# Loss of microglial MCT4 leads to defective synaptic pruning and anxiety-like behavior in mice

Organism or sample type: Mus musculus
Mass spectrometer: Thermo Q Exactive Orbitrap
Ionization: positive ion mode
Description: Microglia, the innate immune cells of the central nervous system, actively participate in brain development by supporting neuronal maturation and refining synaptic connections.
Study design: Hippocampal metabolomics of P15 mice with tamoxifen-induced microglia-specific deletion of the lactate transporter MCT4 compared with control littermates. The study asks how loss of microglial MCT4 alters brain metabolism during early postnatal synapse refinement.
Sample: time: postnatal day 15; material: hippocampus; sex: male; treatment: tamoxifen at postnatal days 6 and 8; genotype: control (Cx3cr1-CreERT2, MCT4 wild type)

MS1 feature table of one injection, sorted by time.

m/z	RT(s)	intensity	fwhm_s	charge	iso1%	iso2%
141.066	41	5.1e5	2	-	-	-
110.522	41	4.5e5	2	-	-	-
292.103	41	4.0e5	2	-	-	-
332.562	41	3.6e5	1	-	-	-
237.956	41	3.0e5	3	-	-	-
664.118	41	2.9e5	2	-	-	-
325.043	41	6.5e5	7	-	-	-
386.026	41	4.6e5	1	-	-	-
222.012	41	3.6e5	1	-	-	-
123.515	41	3.2e5	2	-	-	-
347.025	41	2.7e5	8	-	-	-
234.539	41	1.9e5	8	-	-	-
97.076	42	3.2e5	1	-	-	-
199.021	42	6.3e5	2	-	-	-
282.120	42	6.3e5	1	-	-	-
217.130	42	5.7e5	1	-	-	-
95.013	42	5.3e5	1	-	-	-
231.170	42	5.1e5	1	-	-	-
189.040	42	4.7e5	2	-	-	-
166.073	42	4.7e5	1	-	-	-
224.128	42	4.5e5	2	-	-	-
242.087	42	4.3e5	3	-	-	-
655.155	42	4.3e5	1	-	-	-
187.108	42	4.1e5	1	-	-	-
274.092	42	4.1e5	3	-	-	-
213.124	42	3.9e5	1	-	-	-
231.098	42	3.9e5	1	-	-	-
137.516	42	3.6e5	3	-	-	-
265.085	42	3.4e5	1	-	-	-
474.069	42	3.3e5	1	-	-	-
97.028	42	3.1e5	3	-	-	-
174.088	42	2.9e5	1	-	-	-
290.134	42	2.9e5	1	-	-	-
162.022	42	2.8e5	1	-	-	-
113.071	42	2.7e5	11	-	-	-
385.129	42	2.7e5	2	-	-	-
189.123	42	2.6e5	2	-	-	-
224.077	42	2.1e5	2	-	-	-
148.043	42	1.8e5	2	-	-	-
128.511	42	1.4e5	3	-	-	-
153.041	42	6.8e5	2	-	-	-
245.077	42	6.7e5	1	-	-	-
157.010	42	6.4e5	4	-	-	-
175.002	42	5.8e5	1	-	-	-
400.157	42	5.7e5	2	-	-	-
307.083	42	5.2e5	2	-	-	-
195.521	42	4.9e5	2	-	-	-
121.040	42	4.8e5	1	-	-	-
177.523	42	4.8e5	3	-	-	-
245.161	42	4.7e5	1	-	-	-
449.110	42	4.6e5	1	-	-	-
362.011	42	4.5e5	2	-	-	-
119.036	42	4.5e5	1	-	-	-
305.098	42	4.4e5	2	-	-	-
261.539	42	4.2e5	2	-	-	-
387.011	42	4.1e5	2	-	-	-
260.992	42	4.1e5	3	-	-	-
415.158	42	4.0e5	1	-	-	-
233.150	42	4.0e5	1	-	-	-
193.068	42	3.9e5	1	-	-	-
148.097	42	3.8e5	2	-	-	-
256.103	42	3.8e5	2	-	-	-
196.013	42	3.6e5	1	-	-	-
163.054	42	3.5e5	1	-	-	-
487.025	42	3.4e5	1	-	-	-
277.032	42	3.4e5	2	-	-	-
521.086	42	3.2e5	1	-	-	-
144.102	42	2.9e5	2	-	-	-
327.080	42	2.8e5	1	-	-	-
77.021	42	2.8e5	3	-	-	-
490.074	42	2.5e5	2	-	-	-
459.987	42	2.3e5	1	-	-	-
166.015	42	2.3e5	2	-	-	-
189.087	42	2.2e5	2	-	-	-
267.059	42	2.2e5	1	-	-	-
236.977	42	2.2e5	2	-	-	-
373.086	42	2.2e5	2	-	-	-
352.055	42	2.1e5	2	-	-	-
397.987	42	2.0e5	2	-	-	-
155.974	42	1.9e5	25	-	-	-
84.081	42	1.7e5	3	-	-	-
369.962	42	1.6e5	3	-	-	-
355.973	42	1.6e5	1	-	-	-
102.091	42	1.2e5	3	-	-	-
377.028	42	1.2e5	2	-	-	-
144.020	42	1.2e5	3	-	-	-
127.039	42	1.2e5	8	-	-	-
115.076	42	1.1e5	8	-	-	-
221.004	43	2.1e5	3	-	-	-
113.000	43	2.0e5	3	-	-	-
223.964	43	1.4e5	3	-	-	-
113.060	43	1.4e5	64	-	-	-
212.053	43	1.2e5	2	-	-	-
99.014	43	4.6e5	1	-	-	-
140.011	43	4.3e5	9	-	-	-
265.951	43	4.0e5	3	-	-	-
235.993	43	2.9e5	2	-	-	-
243.026	43	2.4e5	5	-	-	-
354.989	43	2.3e5	2	-	-	-
367.150	43	1.9e5	2	-	-	-
